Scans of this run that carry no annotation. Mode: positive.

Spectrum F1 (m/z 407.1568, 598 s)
BEGIN PEAKS
360.179 100.0
361.118 25.2
362.224 3.9
END PEAKS

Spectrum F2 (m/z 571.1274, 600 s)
BEGIN PEAKS
403.015 100.0
377.108 42.8
333.044 29.6
404.058 22.1
133.024 15.2
359.123 14.5
315.074 13.9
176.983 13.2
279.041 9.0
483.064 8.8
289.125 8.8
209.006 8.7
527.022 8.7
221.031 7.4
334.122 6.9
378.177 6.6
191.066 6.2
165.094 5.4
297.019 4.6
235.162 4.2
464.911 4.1
211.047 2.9
END PEAKS

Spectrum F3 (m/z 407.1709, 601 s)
BEGIN PEAKS
360.083 100.0
361.187 27.4
362.296 3.5
END PEAKS

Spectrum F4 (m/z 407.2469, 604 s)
BEGIN PEAKS
360.197 100.0
361.211 24.5
407.247 4.4
362.147 3.9
END PEAKS

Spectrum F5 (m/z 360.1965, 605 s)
BEGIN PEAKS
358.235 100.0
END PEAKS

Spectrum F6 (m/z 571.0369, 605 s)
BEGIN PEAKS
403.083 100.0
377.068 44.8
333.150 29.7
404.052 17.4
315.123 12.9
176.988 12.2
133.087 11.8
359.120 10.3
209.028 9.7
483.037 8.0
378.177 7.6
221.007 6.8
289.166 6.8
527.158 6.6
279.050 6.5
211.044 5.6
165.090 4.2
235.213 3.5
296.951 3.4
334.186 3.2
299.076 3.1
191.175 3.1
END PEAKS

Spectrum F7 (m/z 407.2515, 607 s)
BEGIN PEAKS
360.142 100.0
361.221 25.8
362.194 2.9
END PEAKS

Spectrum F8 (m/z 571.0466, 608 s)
BEGIN PEAKS
402.955 100.0
377.095 45.3
333.092 37.2
133.085 16.2
404.056 15.7
315.069 13.9
378.072 12.0
177.017 11.3
359.125 9.9
209.003 9.8
483.214 8.5
279.026 8.5
527.120 8.3
289.197 7.5
296.826 5.7
165.101 5.2
464.980 5.1
334.251 5.1
221.096 5.0
235.085 4.6
211.058 4.5
252.868 4.3
END PEAKS

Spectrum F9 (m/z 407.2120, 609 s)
BEGIN PEAKS
360.120 100.0
361.169 24.8
362.245 3.5
END PEAKS

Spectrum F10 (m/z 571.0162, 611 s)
BEGIN PEAKS
403.024 100.0
377.103 46.3
333.128 35.6
404.096 25.1
177.000 14.6
315.109 14.3
279.009 12.9
133.127 12.2
359.116 11.5
378.084 10.2
208.986 10.0
483.308 9.0
221.002 8.3
289.287 7.5
296.970 6.5
334.238 5.2
235.147 4.9
527.181 4.0
165.081 4.0
465.014 3.8
360.143 3.7
190.902 3.6
END PEAKS

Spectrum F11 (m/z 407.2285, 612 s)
BEGIN PEAKS
360.204 100.0
361.153 21.2
362.116 3.3
END PEAKS

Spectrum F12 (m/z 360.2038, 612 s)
BEGIN PEAKS
358.064 100.0
END PEAKS

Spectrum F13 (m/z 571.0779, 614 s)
BEGIN PEAKS
403.106 100.0
377.096 48.8
333.123 31.0
359.129 20.9
404.095 20.3
133.026 14.7
176.995 13.0
209.019 11.2
279.093 10.5
315.048 9.9
289.140 8.0
211.145 7.8
378.107 7.3
483.028 6.0
220.939 5.9
527.215 5.7
464.935 5.6
552.949 4.4
334.200 3.7
270.999 3.6
375.167 3.6
190.985 3.5
END PEAKS

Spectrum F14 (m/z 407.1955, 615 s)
BEGIN PEAKS
360.153 100.0
361.108 25.1
362.155 4.1
END PEAKS

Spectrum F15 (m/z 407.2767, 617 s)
BEGIN PEAKS
360.191 100.0
361.134 23.7
362.157 3.1
END PEAKS

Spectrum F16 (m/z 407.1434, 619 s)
BEGIN PEAKS
360.167 100.0
361.213 23.9
362.195 2.8
END PEAKS

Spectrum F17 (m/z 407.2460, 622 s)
BEGIN PEAKS
360.098 100.0
361.147 26.1
362.224 3.6
END PEAKS

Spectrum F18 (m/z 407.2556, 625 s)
BEGIN PEAKS
360.158 100.0
361.211 28.2
362.177 2.9
END PEAKS

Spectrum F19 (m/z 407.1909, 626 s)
BEGIN PEAKS
360.206 100.0
361.149 26.7
362.201 3.6
END PEAKS

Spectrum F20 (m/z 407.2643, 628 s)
BEGIN PEAKS
360.168 100.0
361.159 25.8
362.187 3.6
END PEAKS

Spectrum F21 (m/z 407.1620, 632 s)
BEGIN PEAKS
360.071 100.0
361.178 24.9
362.247 3.2
END PEAKS

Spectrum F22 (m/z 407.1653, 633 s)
BEGIN PEAKS
360.212 100.0
361.162 24.4
362.194 3.9
END PEAKS

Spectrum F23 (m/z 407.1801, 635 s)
BEGIN PEAKS
360.130 100.0
361.128 25.8
362.288 3.4
END PEAKS

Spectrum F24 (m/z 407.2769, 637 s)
BEGIN PEAKS
360.121 100.0
361.189 27.3
362.196 3.4
END PEAKS

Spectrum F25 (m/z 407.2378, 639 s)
BEGIN PEAKS
360.210 100.0
361.224 23.4
407.233 4.3
362.268 2.5
END PEAKS

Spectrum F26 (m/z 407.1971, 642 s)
BEGIN PEAKS
360.219 100.0
361.148 22.8
407.192 4.0
362.216 2.8
END PEAKS

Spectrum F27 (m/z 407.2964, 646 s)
BEGIN PEAKS
360.172 100.0
361.227 25.3
362.242 3.9
405.185 2.1
END PEAKS

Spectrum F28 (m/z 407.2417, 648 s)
BEGIN PEAKS
360.200 100.0
361.212 24.0
407.240 3.7
362.162 2.8
END PEAKS

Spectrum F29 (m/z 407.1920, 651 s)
BEGIN PEAKS
360.103 100.0
361.161 28.8
362.284 4.4
END PEAKS

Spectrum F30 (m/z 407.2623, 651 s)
BEGIN PEAKS
360.156 100.0
361.185 26.7
362.260 2.2
END PEAKS

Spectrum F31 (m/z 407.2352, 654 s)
BEGIN PEAKS
360.146 100.0
361.186 26.1
407.236 5.1
362.254 3.8
405.249 2.1
END PEAKS

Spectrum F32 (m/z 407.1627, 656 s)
BEGIN PEAKS
360.180 100.0
361.122 28.1
362.217 3.8
END PEAKS

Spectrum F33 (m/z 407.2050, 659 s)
BEGIN PEAKS
360.098 100.0
361.204 25.4
362.208 3.9
END PEAKS

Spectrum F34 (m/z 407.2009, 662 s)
BEGIN PEAKS
360.172 100.0
361.151 26.5
362.124 3.1
END PEAKS

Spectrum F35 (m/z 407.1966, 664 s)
BEGIN PEAKS
360.160 100.0
361.112 26.5
362.270 2.8
END PEAKS

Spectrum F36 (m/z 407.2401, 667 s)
BEGIN PEAKS
360.054 100.0
361.178 27.6
362.211 3.8
END PEAKS

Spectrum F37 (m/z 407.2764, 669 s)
BEGIN PEAKS
360.110 100.0
361.211 26.7
362.204 3.2
END PEAKS

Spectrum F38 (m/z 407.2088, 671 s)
BEGIN PEAKS
360.168 100.0
361.201 27.2
362.152 2.7
END PEAKS

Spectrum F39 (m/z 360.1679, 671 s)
BEGIN PEAKS
290.287 100.0
345.373 95.3
343.140 78.5
END PEAKS

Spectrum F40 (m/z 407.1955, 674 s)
BEGIN PEAKS
360.198 100.0
361.161 20.9
362.142 3.7
391.188 2.1
END PEAKS

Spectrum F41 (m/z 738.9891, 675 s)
BEGIN PEAKS
384.093 100.0
356.063 58.2
310.140 41.2
338.248 40.6
721.259 37.6
722.188 13.4
720.355 13.1
737.343 13.0
681.180 11.6
703.198 11.2
373.066 10.7
719.192 10.3
597.159 8.6
355.329 7.7
736.660 7.0
663.230 6.6
704.056 6.5
354.175 5.9
467.119 5.1
374.163 5.1
579.131 4.5
684.234 4.2
END PEAKS

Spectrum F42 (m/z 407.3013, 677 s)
BEGIN PEAKS
360.165 100.0
361.183 24.2
362.179 3.1
391.203 2.1
END PEAKS

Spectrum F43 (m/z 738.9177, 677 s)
BEGIN PEAKS
384.052 100.0
356.130 40.9
721.272 30.5
338.199 29.7
310.175 23.5
720.442 17.4
719.302 14.8
737.416 14.4
373.166 11.2
681.217 10.8
579.155 10.3
722.343 10.2
703.027 8.4
354.159 8.2
663.210 7.6
367.287 6.1
355.348 5.6
368.240 5.3
736.609 5.3
385.087 5.2
664.251 5.0
703.629 4.6
END PEAKS

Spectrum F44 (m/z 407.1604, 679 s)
BEGIN PEAKS
360.144 100.0
361.115 27.1
362.218 3.6
391.078 2.9
END PEAKS

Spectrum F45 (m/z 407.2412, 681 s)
BEGIN PEAKS
360.128 100.0
361.137 25.9
362.184 3.5
END PEAKS

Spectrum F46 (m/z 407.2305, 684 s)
BEGIN PEAKS
360.131 100.0
361.186 25.4
362.164 3.7
391.078 2.3
END PEAKS

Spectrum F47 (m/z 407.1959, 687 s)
BEGIN PEAKS
360.151 100.0
361.121 24.6
362.151 2.7
391.093 2.4
END PEAKS

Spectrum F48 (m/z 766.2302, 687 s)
BEGIN PEAKS
384.003 100.0
338.152 49.4
382.020 15.0
383.400 14.8
749.142 11.8
764.192 9.7
406.213 9.5
747.051 8.4
748.146 4.8
407.307 4.0
385.074 4.0
381.093 3.9
336.120 3.4
368.176 2.6
732.048 2.6
731.330 2.6
408.118 2.5
728.320 2.1
END PEAKS

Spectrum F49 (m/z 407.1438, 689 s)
BEGIN PEAKS
360.142 100.0
361.189 27.2
362.219 3.9
END PEAKS

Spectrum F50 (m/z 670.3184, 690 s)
BEGIN PEAKS
653.228 100.0
652.583 16.1
654.178 15.8
369.130 8.5
373.066 6.0
651.083 3.8
668.184 2.9
654.937 2.7
370.218 2.0
END PEAKS

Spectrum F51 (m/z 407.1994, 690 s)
BEGIN PEAKS
360.144 100.0
361.230 27.4
362.215 3.0
391.101 2.2
END PEAKS

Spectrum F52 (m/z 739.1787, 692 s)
BEGIN PEAKS
384.009 100.0
356.065 44.9
338.294 33.1
721.228 25.3
310.198 24.7
720.519 14.9
722.273 12.6
681.229 10.8
703.181 8.6
737.435 8.5
579.175 6.9
355.162 6.0
704.193 6.0
685.147 5.6
719.321 4.8
527.286 4.5
436.901 4.4
354.089 3.6
569.124 3.6
664.282 3.4
645.290 3.2
598.333 3.0
END PEAKS

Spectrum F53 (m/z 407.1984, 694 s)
BEGIN PEAKS
360.136 100.0
361.179 30.8
362.218 2.8
390.926 2.7
END PEAKS

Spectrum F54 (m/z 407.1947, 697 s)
BEGIN PEAKS
360.198 100.0
361.165 23.6
362.169 3.0
391.148 2.1
END PEAKS

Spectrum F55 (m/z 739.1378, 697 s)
BEGIN PEAKS
383.982 100.0
356.193 41.1
338.221 34.5
721.213 33.3
310.297 23.2
703.275 10.7
681.024 9.7
737.458 9.6
663.150 8.8
720.375 8.5
722.261 7.8
561.301 4.4
579.088 4.1
354.094 3.6
702.560 3.5
704.126 3.4
719.424 3.1
685.221 3.1
527.098 3.1
372.990 2.9
676.499 2.6
406.430 2.5
END PEAKS

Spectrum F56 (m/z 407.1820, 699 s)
BEGIN PEAKS
360.171 100.0
361.181 29.0
362.136 3.7
391.100 3.0
END PEAKS

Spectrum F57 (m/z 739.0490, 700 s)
BEGIN PEAKS
384.060 100.0
356.075 54.7
338.173 43.9
310.204 30.0
721.228 27.3
737.344 13.7
720.222 12.4
722.188 11.8
703.326 8.9
681.236 8.1
355.256 7.5
354.193 6.2
663.165 6.0
579.310 5.6
373.257 5.2
736.704 4.5
685.198 4.4
595.184 3.5
682.430 3.3
224.935 3.1
645.104 2.9
704.399 2.9
END PEAKS

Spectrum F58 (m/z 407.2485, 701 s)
BEGIN PEAKS
360.161 100.0
361.207 22.3
362.242 4.2
391.101 2.6
END PEAKS

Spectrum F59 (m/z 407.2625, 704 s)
BEGIN PEAKS
360.122 100.0
361.149 26.9
362.244 3.5
END PEAKS

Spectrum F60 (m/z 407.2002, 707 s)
BEGIN PEAKS
360.189 100.0
361.168 20.6
407.204 4.9
362.212 3.6
END PEAKS

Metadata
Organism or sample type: Natronocalculus amylovorans
MS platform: LTQ XL
Run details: setting: hypersaline lake isolate; material: archaeal biomass lipid extract
Dataset: Lipidome of archaea From Hypersaline Lakes2
Accession: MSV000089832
